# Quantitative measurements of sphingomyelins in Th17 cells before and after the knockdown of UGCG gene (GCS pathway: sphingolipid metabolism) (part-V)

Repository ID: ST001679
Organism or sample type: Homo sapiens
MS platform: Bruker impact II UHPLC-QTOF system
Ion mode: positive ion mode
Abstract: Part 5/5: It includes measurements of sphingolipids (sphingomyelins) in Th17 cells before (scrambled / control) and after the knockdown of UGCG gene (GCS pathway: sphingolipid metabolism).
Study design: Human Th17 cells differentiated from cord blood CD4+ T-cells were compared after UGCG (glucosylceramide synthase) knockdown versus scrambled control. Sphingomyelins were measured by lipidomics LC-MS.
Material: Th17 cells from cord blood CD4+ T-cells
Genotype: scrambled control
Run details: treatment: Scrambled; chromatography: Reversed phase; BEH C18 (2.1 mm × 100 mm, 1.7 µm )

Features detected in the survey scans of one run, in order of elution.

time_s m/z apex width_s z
281 794.551 1.1e3 8 2
281 611.403 1.1e3 7 1
281 488.390 1.1e4 4 1
282 403.375 2.5e3 6 1
282 433.328 1.4e3 12 1
282 773.039 1.1e3 7 -
282 1159.669 1.1e3 4 1
282 569.377 4.7e3 8 1
283 612.159 4.3e3 5 1
283 445.117 1.5e3 5 1
283 566.413 1.5e3 5 1
284 552.192 4.9e3 5 1
284 722.527 4.4e3 4 1
284 519.340 2.1e3 6 1
284 371.098 1.8e3 5 1
284 734.528 1.4e3 8 1
284 726.501 1.2e3 14 -
284 464.427 3.7e3 4 1
284 772.539 1.4e3 14 1
284 797.156 1.4e3 5 -
284 798.157 1.3e3 4 1
285 647.507 1.8e3 5 1
285 740.440 1.4e3 5 1
285 447.400 1.2e3 5 -
285 682.578 1.1e3 7 1
285 672.452 3.5e3 5 1
285 808.426 1.8e3 6 1
285 750.525 1.7e3 9 2
286 688.426 6.4e3 5 1
286 824.400 1.6e3 5 1
286 729.013 1.1e3 8 -
287 613.418 4.5e3 6 1
287 597.444 1.2e3 6 1
287 714.442 4.2e3 10 -
287 698.468 2.5e3 9 1
287 706.498 1.3e3 11 2
288 507.322 6.3e3 5 1
288 420.401 2.5e3 4 1
288 679.493 9.8e2 4 -
288 622.476 1.2e3 4 1
288 467.382 1.2e3 4 -
289 745.580 1.7e3 5 1
289 462.425 1.1e3 5 -
289 483.357 1.4e3 5 -
290 678.491 4.5e3 10 -
290 545.357 1.5e3 5 -
290 478.443 1.3e3 6 -
290 579.377 1.1e3 6 1
290 850.415 1.0e3 9 -
290 715.445 1.8e3 10 1
290 461.417 1.6e3 6 -
291 776.574 6.6e3 9 1
291 834.442 1.3e3 10 1
291 550.384 1.1e3 4 -
291 684.486 9.9e2 5 1
292 774.558 3.5e3 7 1
292 490.229 1.2e3 5 -
292 581.391 9.8e2 9 -
292 679.488 9.8e2 3 -
292 359.349 2.3e3 5 -
292 381.332 1.1e3 6 -
292 397.304 1.1e3 3 -
293 662.465 9.6e2 10 2
293 703.384 9.8e2 5 1
293 376.375 9.6e2 5 -
294 750.559 3.6e3 5 1
294 634.444 2.4e3 13 1
295 724.486 1.7e3 12 -
295 722.527 2.6e3 5 1
295 647.784 9.6e2 5 3
296 608.424 2.5e3 6 1
296 244.876 1.2e3 74 -
296 740.458 2.7e3 11 1
296 736.580 1.3e3 5 1
296 633.442 1.3e3 8 -
296 291.016 1.2e3 103 -
296 673.524 1.1e3 11 1
297 254.905 2.4e3 123 -
297 618.767 1.2e3 7 -
298 822.616 1.6e3 4 1
298 399.344 1.0e3 8 -
299 536.485 2.9e3 6 1
299 436.354 1.5e3 5 1
299 633.108 1.0e3 9 -
299 456.270 1.6e3 5 -
299 618.434 1.6e3 6 -
299 1231.724 1.3e3 6 1
299 474.310 1.1e3 4 1
300 660.456 1.5e3 10 1
300 384.331 1.1e3 8 -
300 427.375 2.2e3 5 1
300 766.473 1.5e3 14 -
300 440.295 1.4e3 3 -
300 449.354 1.4e3 8 1
300 896.618 1.2e3 7 2
300 577.417 1.0e3 9 -
301 465.330 2.6e3 5 1
301 307.031 2.2e3 3 -
301 240.964 1.0e3 20 -
301 664.486 4.5e3 5 1
301 593.392 3.1e3 6 1
301 708.549 1.3e3 5 1
302 595.408 2.4e3 7 1
302 435.367 1.4e3 5 -
302 875.107 1.2e3 7 2
302 750.501 9.6e2 11 -
302 690.501 2.8e3 11 1
302 397.412 2.6e3 4 1
302 485.335 1.9e3 5 1
302 717.399 1.8e3 4 1
302 429.369 1.6e3 4 -
302 623.498 1.5e3 7 1
302 469.361 1.5e3 4 1
302 679.472 1.2e3 19 -
302 589.081 1.1e3 6 3
303 495.437 1.7e3 5 -
303 716.225 1.6e3 4 1
303 522.456 9.6e2 9 -
303 447.265 5.1e3 5 1
304 636.492 6.4e3 4 1
304 874.605 1.2e3 7 -
304 680.473 1.2e3 10 -
304 778.533 1.1e3 14 1
304 447.343 1.0e4 5 1
304 469.326 6.2e3 4 1
304 550.291 2.9e3 4 1
304 852.592 1.6e3 7 2
304 719.565 1.4e3 8 1
304 307.187 1.2e3 4 -
304 593.153 1.2e3 4 -
304 587.428 1.0e3 5 2
305 729.521 5.9e3 14 -
305 521.452 2.2e3 10 -
305 814.593 1.7e3 5 1
305 680.517 1.7e3 5 1
305 695.484 9.9e2 9 -
305 594.526 2.5e3 7 1
305 547.468 2.2e3 9 1
305 804.548 1.2e3 9 1
305 426.362 1.0e3 11 -
305 680.808 1.0e3 8 3
305 668.461 9.8e2 4 1
306 804.605 3.6e3 8 1
306 641.449 1.4e3 6 1
306 830.573 2.0e3 11 2
306 686.472 1.2e3 16 -
306 666.467 1.0e3 18 -
307 750.559 5.8e3 5 1
307 678.471 2.0e3 19 -
307 414.427 1.3e3 4 -
307 335.042 1.0e3 125 -
308 716.517 4.2e3 5 1
308 425.360 2.8e3 13 -
308 665.798 1.2e3 7 3
308 746.527 1.1e3 5 -
308 662.507 2.1e3 11 -
308 809.067 1.6e3 7 -
309 463.315 4.2e3 11 1
309 317.112 2.3e3 136 -
309 651.456 1.3e3 10 -
309 565.414 1.1e3 7 2
309 479.367 5.7e3 5 1
309 686.177 4.9e3 5 1
309 439.375 3.0e3 5 1
309 778.588 2.5e3 7 1
309 592.428 1.7e3 6 -
309 257.244 1.6e3 4 -
309 465.390 1.3e3 8 -
309 700.520 1.0e3 4 1
309 717.547 1.0e3 7 1
309 483.404 9.6e2 14 -
310 521.357 1.1e4 6 1
310 505.382 4.2e3 5 1
310 786.553 2.2e3 7 2
310 573.483 2.1e3 11 1
310 474.412 1.8e3 4 -
310 366.369 1.7e3 4 -
310 313.270 1.2e3 4 -
310 722.525 1.2e3 2 -
310 385.343 1.0e3 8 -
310 803.656 2.0e3 4 1
310 500.427 1.9e3 5 1
310 688.521 1.6e3 17 -
310 651.123 1.2e3 8 1
310 831.576 1.1e3 11 -
311 850.244 7.4e3 4 1
311 801.642 1.7e3 5 1
311 871.174 1.4e3 4 1
311 736.580 1.2e3 6 -
311 290.054 1.2e3 46 -
311 383.347 1.0e3 6 -
312 340.354 4.1e3 4 1
312 378.311 1.2e3 3 -
312 762.559 2.6e3 6 1
312 652.567 2.1e3 6 1
312 764.540 1.8e3 7 1
312 229.891 1.5e3 101 -
312 708.549 1.3e3 5 1
312 636.782 1.2e3 9 3
312 713.524 1.1e3 32 -
